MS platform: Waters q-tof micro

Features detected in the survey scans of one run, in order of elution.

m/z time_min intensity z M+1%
826.713 6.59 2.0e3 - -
583.561 6.59 1.7e3 - -
605.549 6.60 6.5e3 1 36
621.521 6.60 3.1e3 1 41
765.598 6.60 2.7e3 - -
781.574 6.60 4.0e3 1 46
1026.790 6.60 2.8e3 1 72
781.567 6.60 2.4e3 1 76
634.647 6.61 2.7e3 1 45
1078.822 6.61 2.8e3 1 68
647.556 6.62 2.7e3 - -
721.501 6.62 2.7e3 - -
722.520 6.62 1.8e3 - -
663.533 6.62 2.9e3 1 44
868.678 6.63 4.5e3 1 71
950.758 6.63 4.2e3 1 56
790.560 6.63 1.7e3 - -
884.656 6.63 1.5e3 - -
951.767 6.64 2.5e3 - -
1052.806 6.64 7.8e3 1 71
708.501 6.65 1.9e3 - -
634.654 6.65 2.7e3 - -
701.408 6.65 1.4e3 1 52
833.693 6.66 2.1e3 1 33
817.631 6.66 1.4e3 - -
760.583 6.66 1.5e3 1 66
817.609 6.66 1.5e3 - -
833.596 6.67 1.6e3 1 46
757.574 6.67 5.0e3 1 56
186.221 6.67 1.6e3 - -
710.629 6.67 7.1e3 1 45
684.615 6.67 4.2e3 1 40
705.543 6.67 2.2e3 - -
383.328 6.67 2.0e3 1 21
1024.780 6.67 1.8e3 - -
731.560 6.68 5.7e3 1 57
857.680 6.68 2.0e3 - -
737.648 6.68 3.1e3 - -
844.729 6.68 1.7e3 - -
720.700 6.68 1.6e3 1 41
735.717 6.69 3.7e3 1 23
102.128 6.69 3.2e3 - -
856.684 6.69 3.1e3 - -
878.812 6.69 2.0e3 1 41
1024.766 6.69 1.5e3 - -
676.660 6.69 1.2e4 1 54
638.645 6.69 3.3e3 1 53
660.631 6.69 2.7e3 1 55
818.693 6.69 2.3e3 1 42
844.714 6.69 1.6e3 - -
714.617 6.70 1.1e4 - -
843.725 6.70 1.6e3 - -
734.715 6.70 7.2e3 - -
716.613 6.70 3.3e3 - -
856.670 6.70 2.2e3 - -
762.650 6.70 2.5e3 - -
716.586 6.70 1.7e3 - -
721.509 6.71 3.3e3 - -
874.728 6.71 1.6e3 - -
709.515 6.71 1.4e3 - -
783.591 6.71 3.3e3 - -
950.760 6.71 2.3e3 - -
1078.822 6.71 2.2e3 1 72
767.616 6.71 1.7e3 1 73
741.603 6.72 3.4e3 1 52
762.662 6.72 3.1e3 1 75
758.581 6.72 2.3e3 - -
760.584 6.72 1.8e3 - -
708.511 6.72 2.7e3 - -
722.510 6.72 2.4e3 - -
736.645 6.73 5.8e3 - -
738.657 6.73 2.4e3 - -
852.650 6.75 3.5e3 - -
723.734 6.75 4.1e3 1 48
740.613 6.75 3.2e3 - -
550.591 6.75 2.4e3 - -
874.633 6.75 1.4e3 - -
886.736 6.75 4.7e3 - -
614.623 6.75 4.2e3 1 39
790.558 6.76 2.0e3 - -
924.743 6.76 3.2e3 1 57
912.739 6.76 3.0e3 - -
696.690 6.76 2.1e3 - -
691.602 6.77 1.6e3 - -
721.506 6.77 3.7e3 - -
1000.775 6.77 3.6e3 1 64
841.735 6.77 1.6e3 1 39
809.598 6.78 1.4e3 - -
840.725 6.79 2.7e3 1 68
1055.827 6.79 2.0e3 - -
862.711 6.79 3.2e3 1 52
767.621 6.79 1.7e3 - -
793.632 6.79 1.4e3 - -
1054.822 6.80 2.8e3 - -
833.602 6.80 1.9e3 1 54
701.411 6.80 1.4e3 1 23
817.625 6.81 1.5e3 - -
860.714 6.81 6.9e3 1 50
886.729 6.81 6.7e3 1 60
884.747 6.81 1.4e3 - -
